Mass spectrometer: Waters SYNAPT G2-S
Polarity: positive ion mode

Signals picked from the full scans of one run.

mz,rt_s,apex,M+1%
915.759,700,9.7e2,-
965.830,700,9.0e2,-
834.687,700,8.8e2,-
663.626,700,8.2e2,-
913.762,701,1.5e3,-
427.388,701,1.5e3,-
429.348,701,1.4e3,-
939.808,701,1.4e3,-
914.813,701,1.3e3,-
250.894,701,1.2e3,-
291.926,701,1.2e3,-
439.279,701,1.2e3,-
745.629,701,1.0e3,-
949.760,701,9.9e2,-
468.185,701,9.5e2,-
283.263,701,8.0e2,-
847.700,702,1.9e3,-
420.187,702,1.8e3,-
445.119,702,1.6e3,-
941.824,702,1.2e3,-
247.864,702,1.2e3,-
422.833,702,1.2e3,-
860.763,702,1.1e3,-
602.520,702,1.1e3,-
937.770,702,1.0e3,-
130.159,702,9.8e2,-
159.969,702,9.4e2,-
843.679,703,2.6e3,-
367.335,703,1.4e3,-
608.566,703,1.3e3,-
866.728,703,1.3e3,-
495.439,703,1.3e3,-
838.697,703,1.2e3,-
830.663,703,1.2e3,-
302.078,703,1.2e3,-
478.821,703,1.2e3,-
912.746,703,1.1e3,-
161.096,703,1.1e3,-
324.325,703,1.0e3,-
617.549,703,8.4e2,-
949.783,704,1.4e3,-
302.819,704,1.3e3,-
423.353,704,1.2e3,-
437.162,704,1.2e3,-
875.727,704,1.1e3,-
932.777,704,1.1e3,-
915.769,704,1.0e3,-
510.459,704,1.0e3,-
633.578,704,1.0e3,-
921.863,704,9.4e2,-
264.872,705,1.7e3,-
896.725,705,1.6e3,-
441.197,705,1.4e3,-
234.884,705,1.1e3,-
757.699,705,1.1e3,-
846.753,705,1.1e3,-
313.273,705,1.0e3,-
888.795,705,1.0e3,-
655.634,705,9.7e2,-
428.835,705,8.7e2,-
132.959,707,1.9e3,-
162.970,707,1.4e3,-
939.784,707,1.4e3,-
406.216,707,1.3e3,-
567.524,707,1.2e3,-
862.785,707,1.1e3,-
619.564,707,1.1e3,-
581.540,707,1.0e3,-
940.804,707,9.5e2,-
209.052,708,1.3e3,-
920.769,708,1.3e3,-
463.842,708,1.2e3,-
785.660,708,1.1e3,-
955.823,708,9.2e2,-
149.023,709,2.6e3,-
344.130,709,2.3e3,-
464.372,709,1.6e3,-
364.834,709,1.4e3,-
873.776,709,1.3e3,-
619.527,709,1.3e3,-
836.765,709,1.3e3,-
629.546,709,1.2e3,-
914.781,709,1.1e3,-
859.604,710,2.7e3,-
641.400,710,2.7e3,107
649.196,710,2.4e3,-
163.039,710,2.2e3,-
949.806,710,1.3e3,-
948.796,710,1.2e3,-
590.047,711,2.6e3,95
443.021,712,2.6e3,-
442.771,712,2.5e3,-
581.040,712,2.5e3,104
588.025,712,2.2e3,-
231.892,712,1.6e3,-
551.341,713,3.6e3,111
531.365,713,3.4e3,-
573.349,713,3.3e3,69
559.334,713,3.3e3,-
816.045,713,3.1e3,-
566.366,713,3.1e3,-
604.363,714,3.4e3,-
502.013,714,3.4e3,-
542.325,714,2.6e3,-
571.334,714,2.6e3,-
626.377,714,2.3e3,-
635.384,714,2.3e3,-
679.409,714,2.2e3,-
591.358,714,2.2e3,-
547.331,714,2.2e3,-
593.342,714,2.2e3,-
615.357,714,2.0e3,-
221.138,716,3.7e3,-
512.640,716,3.4e3,-
133.086,716,3.3e3,-
760.977,716,3.1e3,-
265.163,716,2.8e3,-
243.151,716,2.7e3,-
549.317,716,2.5e3,-
723.435,716,2.2e3,-
199.125,716,2.1e3,-
516.313,717,3.6e3,-
500.631,717,3.6e3,-
738.965,717,3.4e3,-
694.939,717,3.2e3,-
811.487,717,1.9e3,-
717.454,717,1.9e3,-
494.268,717,1.7e3,-
900.770,717,1.6e3,-
468.614,718,2.8e3,-
672.926,718,2.7e3,-
494.299,718,2.6e3,-
767.461,718,1.8e3,-
639.942,719,3.4e3,78
448.614,719,2.6e3,-
311.166,719,1.6e3,-
617.929,720,2.2e3,-
421.269,720,2.2e3,-
587.404,721,3.6e3,75
321.314,721,3.1e3,-
576.412,721,2.2e3,-
414.268,721,1.5e3,-
158.964,722,1.4e3,-
843.676,723,2.2e3,-
817.667,723,1.4e3,-
510.342,724,3.1e3,-
537.531,724,2.8e3,-
559.516,724,2.5e3,-
122.974,724,1.6e3,-
816.649,724,1.6e3,-
261.110,724,1.3e3,-
161.096,724,1.1e3,-
628.405,724,1.1e3,-
345.137,725,1.8e3,-
381.297,725,1.4e3,-
929.788,725,1.1e3,-
938.820,726,1.5e3,94
913.748,728,1.5e3,-
215.125,728,1.4e3,-
365.136,728,1.2e3,-
472.255,729,1.5e3,-
777.567,729,1.4e3,-
785.659,729,1.2e3,-
261.130,730,1.4e3,-
817.657,730,1.3e3,-
249.157,731,1.6e3,-
839.748,731,1.5e3,-
939.780,731,1.5e3,-
932.789,731,1.2e3,-
949.762,731,1.1e3,-
567.523,732,1.5e3,-
965.828,732,1.1e3,-
825.735,732,1.1e3,-
951.832,732,1.1e3,-
655.634,732,1.1e3,-
719.483,733,1.7e3,-
951.777,733,1.4e3,-
311.255,733,1.1e3,-
913.775,734,1.8e3,71
818.715,735,2.2e3,-
900.747,735,2.1e3,-
350.891,735,2.1e3,-
171.149,735,1.5e3,-
949.776,735,1.4e3,-
846.740,735,1.4e3,-
951.816,735,1.4e3,-
914.759,735,1.1e3,-
843.681,736,2.8e3,49
830.664,736,1.5e3,-
341.304,736,1.1e3,-
735.170,737,1.7e3,-
547.271,737,1.2e3,-
193.130,737,1.0e3,-
930.880,737,9.5e2,-
737.169,738,1.5e3,-
365.136,738,1.1e3,-
900.765,739,1.9e3,-
939.804,739,1.8e3,-
817.662,739,1.7e3,-
471.237,739,1.2e3,-
941.817,740,1.6e3,-
416.340,740,1.4e3,-
301.140,740,1.3e3,-
418.879,740,1.3e3,-
745.628,740,1.2e3,-
811.749,740,9.7e2,-
423.359,742,1.6e3,-
423.349,742,1.6e3,-
471.334,742,1.5e3,-
447.346,742,1.4e3,-
840.751,742,1.0e3,-
406.216,743,1.2e3,-
861.723,743,1.1e3,-
810.746,743,1.1e3,-
927.783,744,2.0e3,-
949.762,744,1.2e3,-
841.766,745,2.1e3,-
939.786,745,1.6e3,-
421.338,745,1.6e3,-
940.837,745,1.3e3,-
952.802,745,1.2e3,-
856.675,746,1.5e3,-
967.820,746,1.4e3,-
929.776,746,1.3e3,-
515.261,746,1.2e3,-
161.096,746,9.5e2,-
302.078,747,1.2e3,-
922.732,747,1.1e3,-
855.786,747,1.1e3,-
186.922,747,1.0e3,-
226.951,748,2.3e3,-
927.802,748,2.0e3,-
949.804,748,1.9e3,65
428.229,748,1.6e3,-
940.779,748,1.1e3,-
965.811,749,1.4e3,-
951.831,749,1.2e3,-
927.772,751,1.9e3,-
939.799,751,1.8e3,-
941.804,751,1.7e3,-
914.771,751,1.2e3,-
824.765,751,1.0e3,-
811.675,752,3.0e3,62
850.781,752,1.2e3,-
366.280,753,1.5e3,-
929.811,753,1.1e3,-
537.527,753,1.1e3,-
949.778,754,1.6e3,-
941.827,754,1.5e3,-
799.718,754,1.4e3,-
914.775,754,1.4e3,-
195.036,754,1.3e3,-
970.839,754,1.0e3,-
483.343,755,1.9e3,-
559.288,755,1.2e3,-
842.646,755,1.2e3,-
716.457,756,1.7e3,-
928.793,756,1.4e3,-
592.569,756,1.1e3,-
655.634,756,1.0e3,-
1021.838,756,9.6e2,-
911.740,757,2.2e3,-
299.294,757,1.5e3,-
902.773,757,1.2e3,-
323.224,757,1.1e3,-
952.790,757,1.1e3,-
1033.870,757,9.4e2,-
951.803,758,1.8e3,-
941.778,758,1.4e3,-
429.849,758,1.3e3,-
583.435,758,1.1e3,-
940.835,760,1.4e3,-
878.811,760,1.4e3,-
964.828,760,1.0e3,-
967.830,761,2.0e3,-
860.775,761,1.4e3,-
825.736,761,1.4e3,-
981.841,761,1.1e3,-
366.864,762,2.0e3,-
499.977,762,1.4e3,-
789.682,762,1.0e3,-
730.505,762,1.0e3,-
116.970,763,1.2e3,-
365.136,763,1.0e3,-
423.355,764,1.5e3,-
915.757,764,1.2e3,-
959.803,764,1.1e3,-
974.812,764,1.0e3,-
174.128,765,1.4e3,-
852.711,766,2.8e3,-
839.748,766,1.6e3,-
951.827,766,1.5e3,-
866.803,766,1.5e3,-
516.281,766,1.5e3,-
862.780,766,1.4e3,-
416.340,766,1.2e3,-
664.464,766,1.0e3,-
928.793,767,1.4e3,-
544.002,767,1.2e3,-
161.095,768,1.1e3,-
650.615,768,1.0e3,-
914.807,769,2.0e3,57
947.790,769,1.2e3,-
222.927,769,1.0e3,-
939.780,770,1.8e3,-
896.716,770,1.6e3,-
887.747,770,1.6e3,-
981.825,770,1.3e3,-
866.739,772,1.4e3,-
970.852,772,1.2e3,-
855.651,772,1.0e3,-
395.387,772,9.8e2,-
583.607,773,1.8e3,97
1155.238,773,1.5e3,-
868.802,773,1.0e3,-
463.842,774,1.7e3,-
483.817,774,1.3e3,-
960.805,774,1.1e3,-
622.583,774,1.1e3,-
1140.283,774,1.1e3,-
241.235,774,1.0e3,-
846.755,775,1.5e3,-
912.746,775,1.4e3,-
585.522,775,1.4e3,-
190.872,775,1.2e3,-
929.806,775,1.1e3,-
780.632,776,3.2e3,-
1144.336,776,1.3e3,-
339.198,776,1.1e3,-
283.263,776,1.1e3,-
1161.341,776,1.0e3,-
575.120,777,3.0e3,-
902.756,777,1.4e3,-
900.868,777,1.2e3,-
865.761,777,1.1e3,-
927.786,778,2.4e3,66
913.756,778,1.9e3,-
969.845,778,1.5e3,-
813.544,778,1.3e3,-
469.328,778,1.1e3,-
576.120,779,3.5e3,72
1154.240,779,2.8e3,47
799.718,779,1.5e3,-
741.497,779,1.2e3,-
966.820,779,1.1e3,-
583.107,780,1.6e3,-
1142.319,780,1.5e3,97
915.820,780,1.2e3,-
837.691,781,2.3e3,-
886.854,781,2.1e3,-
236.908,781,2.1e3,-
860.764,781,1.8e3,-
434.851,781,1.6e3,-
856.673,781,1.5e3,-
940.796,781,1.4e3,-
429.849,781,1.3e3,-
997.835,781,1.1e3,-
818.528,781,1.0e3,-
430.088,782,3.5e3,-
577.120,782,1.7e3,-
959.820,782,1.1e3,-
840.749,782,1.1e3,-
995.824,782,1.1e3,-
477.822,783,2.4e3,-
955.822,783,1.6e3,-
965.802,783,1.4e3,-
903.815,783,1.2e3,-
922.735,783,1.1e3,-
575.621,784,3.4e3,-
447.795,784,2.3e3,-
516.282,784,1.5e3,-
943.790,784,1.4e3,-
853.766,784,1.3e3,-
914.761,784,1.3e3,-
906.845,784,1.3e3,-
898.839,784,1.2e3,-
537.527,784,1.2e3,-
482.817,786,3.7e3,-
1140.268,786,1.3e3,-
957.800,786,1.2e3,-
951.802,787,2.0e3,-
223.063,787,1.8e3,-
939.827,787,1.7e3,-
971.816,787,1.1e3,-
629.546,788,2.2e3,-
503.106,788,1.7e3,-
423.353,788,1.6e3,-
979.824,788,1.5e3,-
568.023,788,1.1e3,-
810.745,788,1.1e3,-
371.064,789,2.8e3,-
661.610,789,1.7e3,-
311.098,789,1.4e3,-
957.838,789,1.0e3,-
341.017,790,1.4e3,-
445.084,790,1.2e3,-
813.546,790,1.2e3,-
222.928,790,1.1e3,-
966.809,790,1.1e3,-
615.138,791,2.2e3,-
